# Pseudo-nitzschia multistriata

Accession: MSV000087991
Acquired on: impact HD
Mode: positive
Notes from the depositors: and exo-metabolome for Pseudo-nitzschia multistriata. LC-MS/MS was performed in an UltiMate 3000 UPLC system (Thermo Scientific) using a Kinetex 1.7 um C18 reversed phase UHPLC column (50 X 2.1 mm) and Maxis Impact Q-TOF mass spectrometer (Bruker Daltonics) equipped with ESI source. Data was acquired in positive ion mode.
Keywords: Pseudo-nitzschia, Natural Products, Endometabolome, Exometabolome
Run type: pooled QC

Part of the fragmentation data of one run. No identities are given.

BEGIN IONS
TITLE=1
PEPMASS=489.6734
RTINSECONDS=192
268.0775 324
269.0798 61
286.0904 82
314.0730 88
328.0881 300
333.1001 158
334.0898 46
336.1081 105
342.1049 999
343.1091 109
348.0699 51
354.1147 106
376.1024 102
489.6731 83
END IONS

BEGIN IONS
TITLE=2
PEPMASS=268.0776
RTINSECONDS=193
156.0491 42
168.0494 15
184.0837 806
185.0873 126
194.0692 9
196.0864 37
197.0576 13
212.0821 655
213.0865 83
214.0954 9
240.0815 19
268.0779 999
END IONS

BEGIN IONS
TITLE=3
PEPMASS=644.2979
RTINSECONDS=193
268.0777 289
269.0811 54
286.0898 67
287.0929 13
314.1234 106
315.1264 17
336.1068 999
337.1086 15
342.1051 42
354.1176 12
END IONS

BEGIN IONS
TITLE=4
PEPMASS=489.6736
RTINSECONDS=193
268.0774 194
286.0874 55
313.1142 80
314.0727 74
328.0883 293
333.1007 195
334.0831 91
336.1076 242
337.1089 213
338.1153 47
342.1050 999
343.1105 102
354.1126 155
388.0973 112
END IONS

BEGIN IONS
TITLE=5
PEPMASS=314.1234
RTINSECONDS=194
184.0838 51
212.0821 117
213.0858 16
240.0789 13
268.0778 999
269.0814 167
270.0839 21
286.0898 206
287.0934 34
END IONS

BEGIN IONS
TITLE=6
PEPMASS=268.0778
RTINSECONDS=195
107.0461 14
109.0599 16
156.0479 36
157.0533 14
169.0581 17
181.0551 15
183.0749 19
184.0834 758
185.0853 105
186.0935 21
196.0848 38
212.0822 705
213.0858 95
268.0779 999
END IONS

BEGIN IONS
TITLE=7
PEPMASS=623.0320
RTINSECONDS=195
289.9268 54
331.9417 101
336.1074 148
351.9464 66
393.9615 187
413.9669 114
415.9641 149
455.9797 183
475.9875 188
477.9834 338
540.0027 928
541.0064 138
558.0144 312
623.0323 999
END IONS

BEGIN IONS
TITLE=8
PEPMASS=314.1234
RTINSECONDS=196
184.0841 47
212.0823 120
213.0862 19
240.0793 11
268.0778 999
269.0807 154
270.0834 17
286.0898 211
287.0926 40
END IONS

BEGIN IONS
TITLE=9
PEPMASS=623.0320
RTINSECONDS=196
331.9392 77
336.1057 85
351.9464 55
393.9610 171
413.9662 102
415.9636 95
455.9799 147
457.9757 61
475.9870 167
477.9835 310
540.0031 837
541.0050 87
558.0139 267
623.0317 999
END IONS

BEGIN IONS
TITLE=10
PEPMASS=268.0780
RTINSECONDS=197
98.9411 28
105.0260 18
123.0401 20
132.9665 18
134.0674 21
156.0547 19
161.0671 25
184.0839 826
185.0862 116
196.0843 18
212.0826 605
213.0837 97
240.0759 28
268.0773 999
END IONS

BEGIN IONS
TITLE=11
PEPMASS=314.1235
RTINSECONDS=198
104.9933 26
149.0264 70
150.0297 12
184.0843 47
212.0822 114
213.0860 25
240.0825 11
268.0778 999
269.0816 182
270.0847 22
286.0900 240
287.0930 42
END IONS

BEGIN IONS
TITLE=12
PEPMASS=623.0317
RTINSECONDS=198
331.9397 86
336.1053 58
351.9465 74
393.9591 166
413.9681 111
415.9638 96
455.9804 158
457.9761 66
475.9878 189
477.9825 315
540.0027 805
541.0066 94
558.0135 297
623.0316 999
END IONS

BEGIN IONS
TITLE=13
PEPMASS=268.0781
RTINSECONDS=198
81.0228 42
95.0409 49
107.0450 33
123.0442 61
123.0797 41
147.0439 41
149.9924 39
156.0471 54
184.0853 999
185.0856 110
188.9754 35
212.0818 494
268.0776 860
END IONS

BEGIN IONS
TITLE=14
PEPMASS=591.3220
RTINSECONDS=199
121.0658 34
179.0848 37
233.1100 228
234.1156 34
251.1019 55
278.1703 999
279.1005 67
279.1378 35
279.1763 299
280.1781 57
335.2049 34
336.1044 364
337.1007 165
338.1099 39
END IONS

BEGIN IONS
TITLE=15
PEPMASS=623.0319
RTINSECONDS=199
289.9266 65
331.9391 86
336.1067 62
351.9466 71
393.9610 205
413.9679 132
415.9644 121
455.9806 183
475.9883 176
477.9836 349
540.0032 893
541.0037 111
558.0140 334
623.0313 999
END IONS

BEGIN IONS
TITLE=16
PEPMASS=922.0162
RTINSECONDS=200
193.0582 54
235.1091 52
336.1135 109
609.2218 47
790.0038 63
919.4847 45
922.0190 999
END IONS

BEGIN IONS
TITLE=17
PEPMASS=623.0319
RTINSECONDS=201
289.9264 77
331.9398 79
336.1071 54
351.9468 70
393.9607 208
413.9681 122
415.9630 127
455.9809 150
475.9876 196
477.9839 337
540.0027 841
541.0056 88
558.0143 293
623.0320 999
END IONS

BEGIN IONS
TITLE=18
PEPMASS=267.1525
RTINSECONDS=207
95.0430 52
98.9423 999
109.0240 40
116.9565 98
121.0622 62
148.9884 52
184.0826 193
212.0836 133
END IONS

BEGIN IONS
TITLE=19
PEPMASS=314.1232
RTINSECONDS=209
119.0488 29
184.0846 41
185.0853 22
212.0826 177
213.0896 31
225.0177 70
240.0840 21
266.9743 19
268.0781 999
269.0811 171
270.0822 18
286.0904 413
287.0888 57
312.3458 52
END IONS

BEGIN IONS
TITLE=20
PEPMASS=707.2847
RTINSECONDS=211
97.0235 30
123.0048 24
139.0401 24
235.1111 23
253.0831 23
336.1045 143
337.1107 27
365.1245 999
366.1281 213
367.1558 37
407.1984 32
421.2217 37
422.2279 24
705.3961 31
END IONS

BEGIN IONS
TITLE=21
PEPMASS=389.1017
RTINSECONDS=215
149.0135 29
167.0244 141
169.0052 35
207.0074 59
223.0406 455
224.0401 59
225.0195 999
226.0236 164
227.0171 117
283.0125 60
284.9905 56
299.0462 417
300.0444 121
301.0415 80
END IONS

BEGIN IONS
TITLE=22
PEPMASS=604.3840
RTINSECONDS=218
87.0001 59
121.0266 105
137.0211 21
163.0447 263
164.0479 26
177.0983 999
178.1012 153
207.0760 534
208.0790 86
217.0965 86
219.1138 230
220.1178 19
263.1443 723
264.1475 100
END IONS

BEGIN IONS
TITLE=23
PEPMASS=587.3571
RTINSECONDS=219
86.9993 88
121.0266 183
123.0447 39
161.0273 36
163.0445 132
177.0980 999
178.1022 203
207.0761 308
208.0779 53
217.0983 64
219.1163 104
263.1446 255
278.1784 53
558.0165 79
END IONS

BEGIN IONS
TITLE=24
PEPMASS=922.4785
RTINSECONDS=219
179.0385 19
197.0465 18
247.1132 17
323.1674 17
336.1052 147
371.1932 19
419.1783 17
421.2081 18
429.2148 19
607.3205 58
608.3305 30
609.3416 999
610.3431 360
611.3425 92
END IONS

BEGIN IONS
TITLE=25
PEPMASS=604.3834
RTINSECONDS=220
86.9995 95
121.0267 117
163.0426 151
177.0984 999
178.0999 160
193.0594 24
207.0759 399
208.0794 71
217.0978 100
219.1142 116
263.1444 653
264.1483 130
265.1550 25
475.2317 32
END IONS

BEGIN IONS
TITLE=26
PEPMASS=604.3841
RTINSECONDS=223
86.9998 124
121.0274 76
122.0294 37
137.0603 36
161.0651 43
163.0438 260
164.0479 43
177.0983 999
178.1022 142
207.0760 603
217.0987 92
219.1139 190
263.1443 437
264.1490 134
END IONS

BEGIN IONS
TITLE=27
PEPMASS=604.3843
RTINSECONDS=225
87.0012 34
121.0276 75
123.0043 40
163.0451 123
177.0986 999
178.1026 128
181.0556 43
207.0766 612
208.0801 115
209.0544 57
219.1121 213
237.0864 48
263.1448 529
264.1464 102
END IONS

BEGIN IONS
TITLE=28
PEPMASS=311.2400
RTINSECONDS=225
81.0241 96
149.0974 86
151.1159 94
156.0444 191
179.0429 85
183.0321 76
184.0838 58
212.0816 142
268.0785 999
269.0812 115
283.0957 76
286.0901 273
311.2408 393
END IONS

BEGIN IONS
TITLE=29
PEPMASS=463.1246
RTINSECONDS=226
167.0248 104
207.0069 46
223.0397 531
224.0409 89
225.0197 775
226.0210 154
227.0164 91
281.0338 70
283.0142 54
284.9921 110
299.0453 999
300.0460 273
301.0430 156
355.0584 79
END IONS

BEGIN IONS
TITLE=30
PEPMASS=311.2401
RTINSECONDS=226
95.0418 48
133.0643 45
139.0695 41
156.0452 130
184.0810 66
212.0829 133
240.0794 53
249.1623 49
268.0774 999
269.0788 70
286.0872 204
309.1500 76
309.3159 90
311.2412 298
END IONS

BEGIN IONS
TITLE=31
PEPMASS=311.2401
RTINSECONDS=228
69.0206 61
92.0071 69
109.0599 94
121.0635 74
149.0989 54
155.9788 73
156.0470 71
212.0832 90
225.0235 48
268.0781 999
269.0827 74
286.0910 236
309.1566 75
311.2409 109
END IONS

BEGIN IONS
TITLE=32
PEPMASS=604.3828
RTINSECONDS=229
86.9991 64
121.0260 54
123.0438 91
161.0276 45
163.0453 222
177.0983 999
178.1033 69
207.0761 437
208.0803 81
217.1001 54
219.1147 189
263.1453 352
264.1457 102
601.4033 55
END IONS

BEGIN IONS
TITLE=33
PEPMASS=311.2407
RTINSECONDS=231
81.0221 58
109.0602 61
123.0409 79
153.0248 62
156.0464 135
160.0916 57
181.0199 73
184.0831 64
212.0822 270
268.0774 999
268.2446 72
269.0799 85
286.0914 248
309.1213 70
END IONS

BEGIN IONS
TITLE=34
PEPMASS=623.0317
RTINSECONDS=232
289.9253 48
331.9392 63
351.9449 67
393.9590 160
413.9673 104
415.9639 114
455.9798 178
457.9752 45
475.9868 182
477.9828 267
540.0035 829
541.0047 95
558.0134 278
623.0318 999
END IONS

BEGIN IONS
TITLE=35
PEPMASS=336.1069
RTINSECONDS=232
85.0212 39
101.0164 42
138.0672 35
277.1222 52
308.0730 102
336.1064 999
END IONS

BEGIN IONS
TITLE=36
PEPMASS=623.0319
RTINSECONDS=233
331.9416 69
351.9456 60
373.9556 41
393.9590 202
413.9668 118
415.9628 140
455.9809 161
457.9809 62
475.9881 198
477.9826 319
540.0027 853
541.0051 112
558.0145 308
623.0317 999
END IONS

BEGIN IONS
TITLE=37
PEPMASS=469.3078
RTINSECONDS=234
99.0370 25
111.0414 30
151.1143 34
165.0238 21
181.0562 38
191.0417 28
193.0560 22
197.0516 22
223.0687 34
235.1092 22
251.1042 30
421.1768 23
467.1841 25
469.3059 999
END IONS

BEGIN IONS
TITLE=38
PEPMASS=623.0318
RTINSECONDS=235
331.9402 91
351.9495 86
353.9429 51
393.9603 171
413.9699 128
415.9632 84
455.9821 163
457.9742 76
475.9878 187
477.9835 356
540.0027 930
541.0038 131
558.0134 281
623.0325 999
END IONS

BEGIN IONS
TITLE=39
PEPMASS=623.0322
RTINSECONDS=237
289.9247 66
331.9415 92
351.9456 73
393.9607 143
413.9695 116
415.9639 108
455.9801 178
457.9759 63
475.9886 180
477.9837 343
540.0038 806
541.0048 104
558.0147 284
623.0320 999
END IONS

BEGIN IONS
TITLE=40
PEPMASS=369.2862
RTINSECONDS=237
109.0249 65
123.0041 59
167.0735 62
179.0386 83
183.0372 80
191.0444 59
209.0557 115
237.0904 79
284.9913 58
309.1201 49
369.2872 999
END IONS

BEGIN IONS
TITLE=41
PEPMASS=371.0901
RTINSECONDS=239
72.9989 297
91.0130 244
167.0244 227
266.9811 222
268.9603 353
269.9563 111
283.0142 180
284.9926 999
285.9922 319
286.9917 107
299.0447 608
300.0462 155
303.0060 344
369.2842 134
END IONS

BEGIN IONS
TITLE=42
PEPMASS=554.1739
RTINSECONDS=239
223.0405 869
224.0407 215
225.0197 699
226.0200 129
284.9923 536
285.9924 138
299.0457 999
300.0456 308
301.0427 186
303.0035 154
355.0574 979
356.0577 327
357.0554 184
371.0915 129
END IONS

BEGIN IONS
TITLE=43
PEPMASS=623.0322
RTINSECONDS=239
289.9258 48
331.9408 99
351.9445 52
393.9610 189
413.9673 108
415.9628 100
455.9803 151
457.9780 51
475.9889 238
477.9829 306
540.0026 880
541.0054 101
558.0140 355
623.0332 999
END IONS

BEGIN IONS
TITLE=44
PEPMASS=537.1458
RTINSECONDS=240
72.9991 160
223.0390 755
224.0401 209
225.0202 661
282.2624 351
283.2631 155
284.9911 837
285.9910 220
299.0453 737
303.0042 459
355.0575 999
356.0584 361
357.0601 238
371.0896 161
END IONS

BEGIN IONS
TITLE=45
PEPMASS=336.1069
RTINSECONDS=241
93.0286 27
128.0699 41
147.0110 30
165.0615 26
179.0776 30
193.0581 33
221.0894 27
251.1053 29
277.1318 33
278.1320 26
279.1082 30
308.0735 159
309.0782 29
336.1068 999
END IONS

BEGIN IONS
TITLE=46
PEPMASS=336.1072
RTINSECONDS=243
83.0420 27
95.0417 30
109.0245 26
110.9649 35
116.0759 24
123.0425 25
151.0031 26
177.0615 26
209.0514 24
235.1085 65
279.1014 34
279.1457 26
308.0709 105
336.1064 999
END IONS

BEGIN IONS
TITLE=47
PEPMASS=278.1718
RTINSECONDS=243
91.0118 354
105.0285 590
117.0299 578
129.0347 191
155.0540 414
178.0485 195
179.0562 480
191.0585 999
192.0627 250
203.0601 386
205.0757 461
218.0863 552
233.1104 780
278.1748 249
END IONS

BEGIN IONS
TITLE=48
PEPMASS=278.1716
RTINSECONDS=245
91.0097 527
117.0327 592
129.0343 247
148.9903 240
155.0535 358
178.0488 194
179.0563 541
191.0593 999
192.0631 242
204.0678 351
205.0747 527
218.0856 657
233.1089 895
278.1732 260
END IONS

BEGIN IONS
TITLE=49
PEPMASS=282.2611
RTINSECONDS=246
83.0412 646
88.0304 521
95.0413 510
97.0229 999
97.0584 869
100.0352 733
102.0519 852
111.0407 500
114.0523 608
121.0647 939
135.0807 928
149.1003 635
167.1135 494
177.1355 793
END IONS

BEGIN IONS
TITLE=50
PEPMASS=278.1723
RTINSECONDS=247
91.0097 350
105.0291 700
117.0317 716
129.0323 316
155.0519 428
178.0472 303
179.0570 239
191.0583 999
203.0595 222
204.0679 273
205.0767 539
218.0836 621
233.1107 718
278.1728 377
END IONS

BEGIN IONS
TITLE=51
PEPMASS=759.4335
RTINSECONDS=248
111.0405 12
167.0756 27
185.0900 43
186.0920 21
197.0506 11
211.0690 10
336.1043 14
369.2162 12
370.2192 16
391.2014 37
575.3201 29
576.3190 13
756.4839 17
759.4330 999
END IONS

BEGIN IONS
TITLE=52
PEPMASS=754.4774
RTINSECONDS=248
111.0397 96
121.0636 36
143.0372 163
167.0763 576
168.0779 70
183.0691 35
185.0896 999
186.0924 96
203.1034 84
336.1079 51
351.2080 63
369.2157 490
370.2226 73
754.4764 303
END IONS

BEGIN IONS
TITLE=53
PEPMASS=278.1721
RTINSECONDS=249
91.0105 348
105.0287 841
115.0160 252
117.0308 535
155.0541 161
178.0488 300
179.0574 364
191.0588 837
203.0608 191
205.0755 349
218.0843 520
233.1098 999
234.1119 187
278.1705 320
END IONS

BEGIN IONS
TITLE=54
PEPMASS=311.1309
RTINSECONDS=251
123.0019 55
157.0744 66
181.0563 80
183.0305 85
184.0808 69
212.0815 203
233.0983 62
235.0696 56
251.0690 64
251.1099 52
253.0851 77
268.0781 999
286.0900 200
309.1472 90
END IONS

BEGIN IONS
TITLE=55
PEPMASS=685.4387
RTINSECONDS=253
123.0058 59
193.0556 78
209.0541 47
227.1044 51
237.0856 143
265.0879 68
325.1510 73
329.1402 51
336.1092 46
341.1462 48
369.1785 84
387.1918 46
397.1791 46
685.4361 999
END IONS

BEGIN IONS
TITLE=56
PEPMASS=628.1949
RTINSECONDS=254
167.0253 130
223.0401 562
224.0407 142
225.0198 312
284.9922 462
285.9924 140
299.0449 710
300.0450 201
303.0037 149
355.0577 999
356.0582 363
357.0550 203
359.0158 301
371.0898 197
END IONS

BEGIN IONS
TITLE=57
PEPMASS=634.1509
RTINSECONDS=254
223.0379 238
224.0365 150
225.0299 242
284.9923 153
286.9893 194
287.9895 145
299.0528 204
300.0452 161
301.0436 313
356.0624 249
357.0585 453
358.0576 290
631.4623 128
634.1537 999
END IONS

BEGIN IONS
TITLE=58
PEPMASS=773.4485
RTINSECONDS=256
111.0401 8
167.0758 16
168.0793 13
181.0929 11
185.0884 29
186.0922 12
369.2226 7
391.1971 15
405.2144 15
575.3257 8
589.3309 14
770.5020 16
771.5021 8
773.4487 999
END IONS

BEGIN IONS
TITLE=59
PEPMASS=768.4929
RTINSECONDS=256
111.0401 80
125.0579 68
143.0360 175
167.0762 741
181.0929 166
185.0893 999
186.0943 119
199.1058 307
200.1110 81
203.1026 64
351.2059 87
369.2157 465
383.2325 156
768.4937 434
END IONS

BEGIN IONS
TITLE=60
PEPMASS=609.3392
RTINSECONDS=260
137.0231 34
181.0534 25
193.0551 23
195.0721 27
205.0538 23
209.0540 43
237.0930 23
251.1031 42
293.1206 24
323.1341 35
335.2104 25
336.1084 24
607.3125 44
609.3386 999
END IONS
